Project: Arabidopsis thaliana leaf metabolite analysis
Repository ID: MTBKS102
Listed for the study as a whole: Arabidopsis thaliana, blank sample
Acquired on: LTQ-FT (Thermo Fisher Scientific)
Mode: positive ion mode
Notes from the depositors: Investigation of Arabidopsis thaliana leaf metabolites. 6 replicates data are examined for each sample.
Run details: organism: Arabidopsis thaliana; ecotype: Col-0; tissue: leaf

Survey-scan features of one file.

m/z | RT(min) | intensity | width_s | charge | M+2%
1176.573 | 37.77 | 2.6e4 | 13 | - | -
461.144 | 37.80 | 2.5e4 | 6 | - | -
1139.652 | 37.81 | 3.6e4 | 12 | - | -
1101.443 | 37.81 | 2.9e4 | 6 | - | -
1120.729 | 37.81 | 2.2e4 | 17 | - | -
311.995 | 37.83 | 3.0e4 | 23 | - | -
609.264 | 37.83 | 1.3e4 | 41 | - | -
380.032 | 37.86 | 2.6e4 | 7 | - | -
271.188 | 37.86 | 1.8e4 | 33 | - | -
236.184 | 37.92 | 3.1e4 | 10 | - | -
309.004 | 37.95 | 1.3e4 | 6 | - | -
380.032 | 37.96 | 3.5e4 | 4 | - | -
1160.579 | 37.98 | 2.1e4 | 12 | - | -
1204.569 | 37.99 | 1.8e4 | 11 | - | -
810.387 | 37.99 | 1.0e4 | 22 | - | -
540.947 | 38.02 | 2.0e4 | 22 | - | -
380.032 | 38.04 | 3.0e4 | 4 | - | -
795.332 | 38.04 | 2.3e4 | 6 | - | -
1120.726 | 38.04 | 2.0e4 | 22 | - | -
1253.531 | 38.04 | 1.9e4 | 7 | - | -
1103.703 | 38.06 | 3.7e4 | 26 | - | -
1101.644 | 38.06 | 1.7e4 | 9 | - | -
1173.520 | 38.07 | 1.8e4 | 5 | - | -
1116.548 | 38.07 | 1.5e4 | 6 | - | -
458.170 | 38.09 | 1.3e4 | 5 | - | -
447.251 | 38.10 | 2.0e4 | 6 | - | -
236.184 | 38.12 | 2.7e4 | 13 | - | -
811.919 | 38.12 | 2.3e4 | 34 | - | -
311.001 | 38.12 | 1.8e4 | 11 | - | -
378.015 | 38.12 | 5.9e3 | 6 | - | -
379.039 | 38.19 | 1.8e4 | 15 | - | -
609.291 | 38.21 | 1.8e4 | 9 | - | -
271.188 | 38.22 | 1.4e4 | 9 | - | -
611.287 | 38.22 | 1.0e4 | 9 | - | -
378.039 | 38.24 | 1.5e4 | 15 | - | -
1174.558 | 38.28 | 2.5e4 | 10 | - | -
953.436 | 38.30 | 2.3e4 | 5 | - | -
236.184 | 38.33 | 3.2e4 | 15 | - | -
1125.630 | 38.34 | 1.3e4 | 28 | - | -
1148.573 | 38.40 | 3.2e4 | 7 | - | -
308.003 | 38.42 | 1.6e4 | 20 | - | -
1115.487 | 38.42 | 1.1e4 | 8 | - | -
607.265 | 38.43 | 1.7e4 | 21 | - | -
609.290 | 38.43 | 1.6e4 | 5 | - | -
309.004 | 38.46 | 1.3e4 | 4 | - | -
810.889 | 38.48 | 7.6e3 | 12 | - | -
249.206 | 38.49 | 1.4e4 | 11 | - | -
953.439 | 38.51 | 2.8e4 | 5 | - | -
1120.727 | 38.51 | 2.0e4 | 15 | - | -
1082.547 | 38.53 | 4.0e4 | 10 | 1 | -
528.180 | 38.53 | 2.0e4 | 6 | - | -
1175.560 | 38.57 | 1.8e4 | 18 | - | -
310.000 | 38.57 | 1.7e4 | 7 | - | -
235.183 | 38.60 | 3.2e4 | 3 | - | -
1160.577 | 38.62 | 3.7e4 | 10 | 1 | -
1148.566 | 38.66 | 2.0e4 | 8 | - | -
311.001 | 38.66 | 1.6e4 | 23 | - | -
611.287 | 38.66 | 9.8e3 | 12 | - | -
307.986 | 38.68 | 7.6e3 | 5 | - | -
1125.631 | 38.69 | 1.8e4 | 8 | - | -
376.042 | 38.69 | 1.5e4 | 29 | - | -
1146.506 | 38.69 | 1.4e4 | 5 | - | -
811.919 | 38.71 | 2.4e4 | 23 | - | -
540.946 | 38.75 | 2.1e4 | 7 | - | -
1174.593 | 38.75 | 2.0e4 | 9 | 1 | -
1101.643 | 38.78 | 1.2e4 | 8 | - | -
349.237 | 38.83 | 3.9e4 | 8 | - | -
511.290 | 38.84 | 2.0e4 | 6 | - | -
546.327 | 38.86 | 3.3e4 | 7 | - | -
378.039 | 38.86 | 1.6e4 | 7 | - | -
308.003 | 38.86 | 1.3e4 | 23 | - | -
953.424 | 38.87 | 2.4e4 | 5 | - | -
236.184 | 38.89 | 2.7e4 | 18 | - | -
530.304 | 38.89 | 2.0e4 | 7 | - | -
1125.632 | 38.93 | 1.7e4 | 8 | - | -
309.004 | 38.95 | 1.9e4 | 18 | - | -
482.223 | 39.01 | 4.2e4 | 6 | - | -
236.184 | 39.04 | 2.0e4 | 8 | - | -
1125.633 | 39.07 | 1.7e4 | 6 | - | -
1142.512 | 39.07 | 9.8e3 | 6 | - | -
1144.576 | 39.09 | 2.4e4 | 9 | - | -
271.188 | 39.10 | 1.1e4 | 10 | - | -
311.001 | 39.13 | 2.0e4 | 8 | - | -
810.436 | 39.13 | 2.0e4 | 5 | - | -
609.264 | 39.13 | 1.8e4 | 8 | - | -
376.042 | 39.16 | 2.5e4 | 18 | - | -
607.265 | 39.16 | 1.7e4 | 41 | - | -
447.251 | 39.16 | 1.4e4 | 23 | - | -
367.248 | 39.19 | 3.0e4 | 6 | - | -
1101.733 | 39.21 | 1.2e4 | 10 | - | -
378.039 | 39.22 | 1.3e4 | 13 | - | -
482.223 | 39.25 | 3.1e4 | 6 | - | -
1146.562 | 39.27 | 3.8e4 | 10 | - | -
1174.593 | 39.30 | 3.1e4 | 20 | - | -
236.184 | 39.31 | 3.2e4 | 15 | - | -
308.003 | 39.31 | 1.5e4 | 12 | - | -
811.920 | 39.33 | 2.2e4 | 43 | - | -
1161.582 | 39.34 | 3.0e4 | 12 | - | -
235.173 | 39.34 | 1.0e4 | 9 | - | -
609.263 | 39.41 | 1.1e4 | 15 | - | -
1120.729 | 39.42 | 1.7e4 | 21 | - | -
540.947 | 39.45 | 2.3e4 | 8 | - | -
1174.557 | 39.45 | 2.0e4 | 10 | - | -
1082.547 | 39.47 | 3.7e4 | 9 | 1 | -
1125.630 | 39.50 | 2.0e4 | 12 | - | -
1156.584 | 39.56 | 1.7e4 | 6 | - | -
1160.578 | 39.65 | 3.8e4 | 8 | 1 | -
235.177 | 39.69 | 1.9e4 | 25 | - | -
311.001 | 39.69 | 1.6e4 | 21 | - | -
1146.562 | 39.71 | 2.4e4 | 11 | - | -
1175.598 | 39.71 | 1.7e4 | 6 | - | -
1174.559 | 39.74 | 4.0e4 | 10 | 1 | -
311.995 | 39.78 | 3.5e4 | 78 | - | -
1104.707 | 39.80 | 1.2e4 | 8 | - | -
310.005 | 39.82 | 8.3e3 | 6 | - | -
1141.656 | 39.85 | 7.2e3 | 11 | - | -
249.206 | 39.88 | 1.1e4 | 8 | - | -
1216.569 | 39.89 | 2.1e4 | 15 | 1 | -
611.288 | 39.89 | 1.5e4 | 14 | - | -
335.061 | 39.91 | 3.4e4 | 6 | - | -
1042.509 | 39.91 | 2.0e4 | 6 | 2 | -
967.333 | 39.92 | 3.4e4 | 5 | - | -
447.186 | 39.92 | 3.1e4 | 5 | - | -
946.413 | 39.94 | 2.8e4 | 4 | - | -
482.229 | 39.95 | 1.8e4 | 4 | - | -
1174.592 | 39.97 | 2.4e4 | 8 | - | -
1101.643 | 39.97 | 1.1e4 | 19 | - | -
810.386 | 40.00 | 1.2e4 | 16 | - | -
1140.656 | 40.01 | 2.8e4 | 15 | - | -
1123.783 | 40.01 | 1.2e4 | 9 | - | -
271.188 | 40.04 | 1.3e4 | 13 | - | -
311.001 | 40.12 | 1.5e4 | 19 | - | -
1158.590 | 40.12 | 1.2e4 | 5 | - | -
1203.593 | 40.12 | 1.1e4 | 8 | - | -
609.265 | 40.12 | 7.0e3 | 17 | - | -
1174.595 | 40.13 | 1.3e4 | 5 | - | -
609.292 | 40.16 | 1.4e4 | 7 | - | -
1120.728 | 40.16 | 1.3e4 | 13 | - | -
249.206 | 40.19 | 1.1e4 | 12 | - | -
610.294 | 40.19 | 9.5e3 | 5 | - | -
236.184 | 40.21 | 3.2e4 | 13 | - | -
1160.578 | 40.21 | 2.6e4 | 9 | - | -
310.001 | 40.24 | 1.6e4 | 5 | - | -
378.039 | 40.24 | 1.5e4 | 7 | - | -
496.239 | 40.24 | 1.2e4 | 8 | - | -
307.995 | 40.24 | 9.7e3 | 22 | - | -
378.028 | 40.26 | 8.9e3 | 10 | - | -
309.993 | 40.30 | 1.1e4 | 23 | - | -
607.265 | 40.33 | 2.1e4 | 5 | - | -
235.178 | 40.35 | 2.0e4 | 15 | - | -
1253.538 | 40.35 | 1.4e4 | 6 | - | -
540.612 | 40.36 | 3.3e4 | 70 | - | -
1161.583 | 40.41 | 2.2e4 | 5 | - | -
1140.655 | 40.41 | 1.9e4 | 7 | - | -
609.263 | 40.42 | 8.9e3 | 5 | - | -
311.995 | 40.44 | 3.6e4 | 12 | - | -
609.290 | 40.44 | 2.0e4 | 13 | - | -
236.184 | 40.47 | 3.0e4 | 16 | - | -
496.239 | 40.51 | 1.2e4 | 10 | - | -
376.041 | 40.58 | 1.2e4 | 8 | - | -
235.183 | 40.59 | 3.1e4 | 6 | - | -
1126.728 | 40.61 | 6.9e3 | 10 | - | -
308.003 | 40.65 | 1.5e4 | 5 | - | -
1188.574 | 40.68 | 3.6e4 | 11 | 1 | -
249.206 | 40.68 | 9.6e3 | 13 | - | -
1101.643 | 40.70 | 1.1e4 | 23 | - | -
309.993 | 40.70 | 6.1e3 | 10 | - | -
380.032 | 40.73 | 4.0e4 | 81 | - | -
1160.580 | 40.73 | 1.6e4 | 8 | - | -
378.039 | 40.73 | 1.3e4 | 5 | - | -
311.995 | 40.74 | 3.3e4 | 15 | - | -
609.264 | 40.74 | 1.1e4 | 41 | - | -
235.182 | 40.79 | 3.5e4 | 12 | - | -
1120.728 | 40.83 | 1.3e4 | 26 | - | -
1216.571 | 40.85 | 1.5e4 | 8 | - | -
309.993 | 40.85 | 8.5e3 | 13 | - | -
311.996 | 40.86 | 1.9e4 | 14 | - | -
311.001 | 40.86 | 1.3e4 | 7 | - | -
1216.603 | 40.89 | 1.7e4 | 9 | - | -
376.042 | 40.91 | 1.6e4 | 16 | - | -
236.184 | 40.92 | 3.4e4 | 17 | - | -
607.264 | 40.92 | 1.9e4 | 19 | - | -
1188.609 | 40.92 | 1.3e4 | 16 | 1 | -
496.239 | 40.94 | 3.1e4 | 8 | - | -
833.467 | 40.96 | 1.5e4 | 11 | - | -
1101.644 | 40.97 | 1.0e4 | 23 | - | -
236.184 | 40.99 | 2.9e4 | 6 | - | -
828.511 | 41.02 | 1.8e4 | 15 | - | -
376.031 | 41.02 | 8.4e3 | 14 | - | -
309.004 | 41.03 | 1.3e4 | 16 | - | -
610.294 | 41.06 | 1.1e4 | 5 | - | -
271.188 | 41.09 | 1.3e4 | 19 | - | -
1216.606 | 41.11 | 2.5e4 | 19 | 1 | -
611.288 | 41.11 | 1.3e4 | 24 | - | -
540.947 | 41.12 | 2.8e4 | 8 | - | -
1127.691 | 41.14 | 1.5e4 | 14 | - | -
311.001 | 41.17 | 1.6e4 | 11 | - | -
249.206 | 41.20 | 8.2e3 | 12 | - | -
236.184 | 41.27 | 3.2e4 | 17 | - | -
811.919 | 41.29 | 2.2e4 | 21 | - | -
309.004 | 41.30 | 1.6e4 | 11 | - | -
810.446 | 41.46 | 1.0e4 | 6 | - | -
607.264 | 41.47 | 1.5e4 | 25 | - | -
496.239 | 41.49 | 1.9e4 | 8 | - | -
1216.604 | 41.50 | 1.4e4 | 6 | - | -
236.185 | 41.52 | 2.1e4 | 5 | - | -
379.039 | 41.53 | 2.3e4 | 9 | - | -
609.263 | 41.53 | 8.5e3 | 6 | - | -
844.505 | 41.59 | 1.4e4 | 5 | - | -
1120.730 | 41.62 | 1.2e4 | 18 | - | -
611.287 | 41.71 | 1.1e4 | 9 | - | -
609.262 | 41.73 | 6.9e3 | 6 | - | -
811.919 | 41.74 | 1.9e4 | 21 | - | -
236.184 | 41.81 | 2.1e4 | 5 | - | -
611.287 | 41.87 | 1.3e4 | 11 | - | -
271.188 | 41.87 | 1.2e4 | 13 | - | -
309.992 | 41.90 | 7.9e3 | 17 | - | -
311.995 | 41.93 | 3.7e4 | 35 | - | -
1253.531 | 41.93 | 1.2e4 | 9 | - | -
609.290 | 41.94 | 1.9e4 | 14 | - | -
810.441 | 41.97 | 8.3e3 | 11 | - | -
236.184 | 42.00 | 3.2e4 | 23 | - | -
833.466 | 42.00 | 1.6e4 | 9 | - | -
844.506 | 42.03 | 2.0e4 | 5 | - | -
308.003 | 42.03 | 1.8e4 | 18 | - | -
613.483 | 42.03 | 1.1e4 | 9 | - | -
1101.643 | 42.03 | 8.6e3 | 10 | - | -
271.188 | 42.06 | 1.1e4 | 6 | - | -
828.510 | 42.08 | 1.4e4 | 14 | - | -
609.292 | 42.12 | 1.5e4 | 10 | - | -
1125.629 | 42.19 | 2.0e4 | 10 | - | -
540.612 | 42.20 | 3.0e4 | 23 | - | -
953.445 | 42.25 | 1.5e4 | 5 | - | -
271.188 | 42.41 | 1.1e4 | 7 | - | -
1120.730 | 42.46 | 1.1e4 | 11 | - | -
609.291 | 42.47 | 1.5e4 | 8 | - | -
609.264 | 42.47 | 9.7e3 | 25 | - | -
809.468 | 42.57 | 1.8e4 | 5 | 1 | -
629.405 | 42.61 | 2.8e4 | 9 | - | -
376.042 | 42.64 | 2.0e4 | 33 | - | -
888.532 | 42.66 | 1.5e4 | 8 | - | -
309.993 | 42.79 | 9.2e3 | 15 | - | -
1120.728 | 42.84 | 1.5e4 | 35 | - | -
953.436 | 42.90 | 1.7e4 | 7 | - | -
311.001 | 42.98 | 1.7e4 | 6 | - | -
540.612 | 43.01 | 3.9e4 | 10 | - | -
856.542 | 43.07 | 1.9e4 | 21 | - | -
1254.534 | 43.07 | 1.5e4 | 26 | - | -
861.497 | 43.08 | 2.3e4 | 26 | - | -
271.188 | 43.11 | 2.7e4 | 10 | - | -
607.265 | 43.13 | 1.3e4 | 20 | - | -
810.388 | 43.14 | 1.1e4 | 10 | - | -
309.993 | 43.14 | 9.1e3 | 15 | - | -
249.206 | 43.16 | 2.1e4 | 15 | - | -
271.188 | 43.17 | 3.6e4 | 6 | - | -
311.995 | 43.17 | 3.6e4 | 14 | - | -
610.295 | 43.17 | 1.1e4 | 8 | - | -
811.919 | 43.19 | 1.4e4 | 9 | - | -
309.004 | 43.20 | 1.9e4 | 70 | - | -
378.039 | 43.20 | 1.7e4 | 7 | - | -
1123.778 | 43.20 | 9.9e3 | 7 | - | -
376.031 | 43.20 | 7.9e3 | 11 | - | -
236.184 | 43.25 | 3.0e4 | 5 | - | -
271.188 | 43.26 | 3.9e4 | 7 | - | -
961.577 | 43.30 | 1.2e4 | 14 | - | -
1101.646 | 43.30 | 1.1e4 | 11 | - | -
847.481 | 43.33 | 1.8e4 | 11 | - | -
858.520 | 43.33 | 1.6e4 | 5 | - | -
307.996 | 43.36 | 6.2e3 | 10 | - | -
609.264 | 43.39 | 1.2e4 | 16 | - | -
308.003 | 43.40 | 2.0e4 | 6 | - | -
311.995 | 43.43 | 3.0e4 | 10 | - | -
540.947 | 43.46 | 2.6e4 | 8 | - | -
236.184 | 43.49 | 2.4e4 | 13 | - | -
378.039 | 43.51 | 1.4e4 | 8 | - | -
809.468 | 43.52 | 2.2e4 | 7 | 1 | -
953.427 | 43.52 | 2.0e4 | 11 | - | -
540.612 | 43.57 | 2.6e4 | 5 | - | -
379.038 | 43.57 | 1.9e4 | 33 | - | -
609.264 | 43.60 | 1.0e4 | 4 | - | -
236.185 | 43.72 | 9.4e3 | 13 | - | -
1120.728 | 43.75 | 1.4e4 | 8 | - | -
311.001 | 43.77 | 2.0e4 | 12 | - | -
613.493 | 43.80 | 1.1e4 | 11 | - | -
309.004 | 43.86 | 2.0e4 | 44 | - | -
957.065 | 43.86 | 1.7e4 | 4 | - | -
611.287 | 43.86 | 1.3e4 | 10 | - | -
378.039 | 43.86 | 1.2e4 | 16 | - | -
309.994 | 43.89 | 1.2e4 | 10 | - | -
607.265 | 43.93 | 1.5e4 | 19 | - | -
311.998 | 43.95 | 6.5e3 | 7 | - | -
891.471 | 43.98 | 1.7e4 | 8 | - | -
858.521 | 44.01 | 3.4e4 | 10 | - | -
236.184 | 44.01 | 2.8e4 | 5 | - | -
959.594 | 44.01 | 1.8e4 | 6 | - | -
609.290 | 44.04 | 1.9e4 | 5 | - | -
378.039 | 44.05 | 1.5e4 | 12 | - | -
308.003 | 44.07 | 1.9e4 | 10 | - | -
307.996 | 44.07 | 1.1e4 | 7 | - | -
540.612 | 44.13 | 2.4e4 | 8 | - | -
613.492 | 44.13 | 1.4e4 | 11 | - | -
957.063 | 44.17 | 1.4e4 | 14 | - | -
975.544 | 44.20 | 1.8e4 | 25 | - | -
847.482 | 44.20 | 1.6e4 | 10 | - | -
811.920 | 44.23 | 1.2e4 | 11 | - | -
236.184 | 44.25 | 2.9e4 | 9 | - | -
976.549 | 44.25 | 1.3e4 | 15 | - | -
956.622 | 44.31 | 3.9e4 | 102 | - | -
891.472 | 44.33 | 3.1e4 | 8 | 1 | -
611.287 | 44.33 | 1.4e4 | 18 | - | -
961.577 | 44.36 | 3.8e4 | 31 | - | -
956.563 | 44.36 | 2.3e4 | 10 | - | -
886.516 | 44.36 | 2.1e4 | 9 | - | -
607.265 | 44.36 | 2.1e4 | 22 | - | -
954.577 | 44.36 | 1.6e4 | 26 | - | -
380.032 | 44.37 | 3.7e4 | 42 | - | -
236.184 | 44.37 | 3.5e4 | 14 | - | -
1279.208 | 44.37 | 2.7e4 | 25 | - | -
609.264 | 44.37 | 1.0e4 | 12 | - | -
959.532 | 44.39 | 1.2e4 | 15 | - | -
540.613 | 44.42 | 2.1e4 | 8 | - | -
309.993 | 44.42 | 9.7e3 | 13 | - | -
488.773 | 44.45 | 1.6e4 | 5 | - | -
1279.707 | 44.45 | 1.3e4 | 6 | - | -
307.996 | 44.45 | 1.3e4 | 17 | - | -
863.477 | 44.48 | 3.7e4 | 16 | - | -
376.041 | 44.48 | 1.4e4 | 5 | - | -
378.039 | 44.52 | 1.5e4 | 16 | - | -
955.578 | 44.55 | 1.2e4 | 13 | - | -
864.481 | 44.57 | 1.4e4 | 11 | - | -
873.460 | 44.60 | 3.2e4 | 9 | - | -
868.505 | 44.61 | 3.0e4 | 9 | - | -
1278.705 | 44.61 | 1.3e4 | 7 | - | -
613.494 | 44.61 | 1.2e4 | 14 | - | -
833.466 | 44.64 | 3.2e4 | 8 | - | -
1127.689 | 44.64 | 1.5e4 | 9 | - | -
307.996 | 44.64 | 1.4e4 | 12 | - | -
488.271 | 44.66 | 2.2e4 | 7 | - | -
858.521 | 44.66 | 1.6e4 | 15 | - | -
377.041 | 44.67 | 2.0e4 | 16 | - | -
545.347 | 44.67 | 1.9e4 | 15 | - | -
724.427 | 44.69 | 1.3e4 | 8 | - | -
729.382 | 44.70 | 3.6e4 | 18 | - | -
236.184 | 44.72 | 2.6e4 | 16 | - | -
379.039 | 44.73 | 1.8e4 | 65 | - | -
854.526 | 44.77 | 4.2e4 | 8 | 1 | -
1278.703 | 44.80 | 1.4e4 | 8 | - | -
1022.545 | 44.83 | 1.9e4 | 28 | - | -
975.545 | 44.84 | 2.4e4 | 21 | - | -
488.773 | 44.87 | 1.5e4 | 13 | - | -
1101.646 | 44.87 | 1.1e4 | 12 | - | -
957.567 | 44.89 | 1.5e4 | 15 | - | -
959.532 | 44.90 | 1.3e4 | 13 | - | -
613.492 | 44.92 | 1.1e4 | 5 | - | -
607.265 | 44.93 | 2.4e4 | 13 | - | -
860.485 | 44.95 | 2.6e4 | 8 | - | -
309.004 | 44.96 | 2.3e4 | 22 | - | -
1127.692 | 44.96 | 1.5e4 | 9 | - | -
1104.709 | 44.98 | 1.1e4 | 10 | - | -
886.517 | 45.02 | 2.5e4 | 5 | - | -
236.184 | 45.04 | 3.0e4 | 10 | - | -
891.472 | 45.04 | 2.7e4 | 10 | - | -
1021.542 | 45.08 | 4.0e4 | 72 | - | -
834.470 | 45.08 | 1.7e4 | 13 | - | -
1127.690 | 45.11 | 2.0e4 | 6 | - | -
540.947 | 45.14 | 1.5e4 | 4 | - | -
959.612 | 45.14 | 9.3e3 | 10 | - | -
378.028 | 45.14 | 8.1e3 | 7 | - | -
957.064 | 45.20 | 2.1e4 | 54 | - | -
609.291 | 45.20 | 1.8e4 | 7 | 1 | -
858.523 | 45.22 | 8.4e3 | 5 | - | -
877.493 | 45.25 | 1.5e4 | 7 | - | -
833.466 | 45.27 | 2.7e4 | 20 | - | -
377.041 | 45.27 | 2.0e4 | 20 | - | -
793.472 | 45.28 | 1.7e4 | 9 | - | -
611.288 | 45.29 | 1.4e4 | 14 | - | -
376.042 | 45.32 | 1.7e4 | 6 | - | -
310.000 | 45.34 | 2.5e4 | 10 | - | -
378.039 | 45.34 | 1.0e4 | 8 | - | -
631.420 | 45.37 | 2.2e4 | 10 | - | -
953.425 | 45.39 | 2.7e4 | 10 | - | -
975.546 | 45.43 | 2.0e4 | 12 | - | -
488.271 | 45.49 | 1.7e4 | 15 | - | -
376.042 | 45.49 | 1.6e4 | 6 | - | -
307.995 | 45.49 | 9.6e3 | 7 | - | -
833.466 | 45.54 | 2.5e4 | 16 | - | -
841.515 | 45.54 | 2.4e4 | 7 | - | -
1279.205 | 45.54 | 1.4e4 | 16 | - | -
956.561 | 45.54 | 1.3e4 | 9 | - | -
1123.569 | 45.61 | 9.2e3 | 17 | - | -
1022.545 | 45.69 | 1.0e4 | 8 | - | -
310.001 | 45.72 | 2.2e4 | 9 | - | -
307.997 | 45.75 | 1.1e4 | 8 | - | -
271.188 | 45.78 | 1.7e4 | 5 | - | -
376.042 | 45.79 | 1.3e4 | 6 | - | -
875.513 | 45.82 | 3.1e4 | 29 | 1 | -
892.511 | 45.82 | 1.9e4 | 14 | - | -
378.039 | 45.84 | 1.2e4 | 5 | - | -
861.497 | 45.84 | 1.0e4 | 7 | - | -
368.425 | 45.85 | 1.6e4 | 5 | - | -
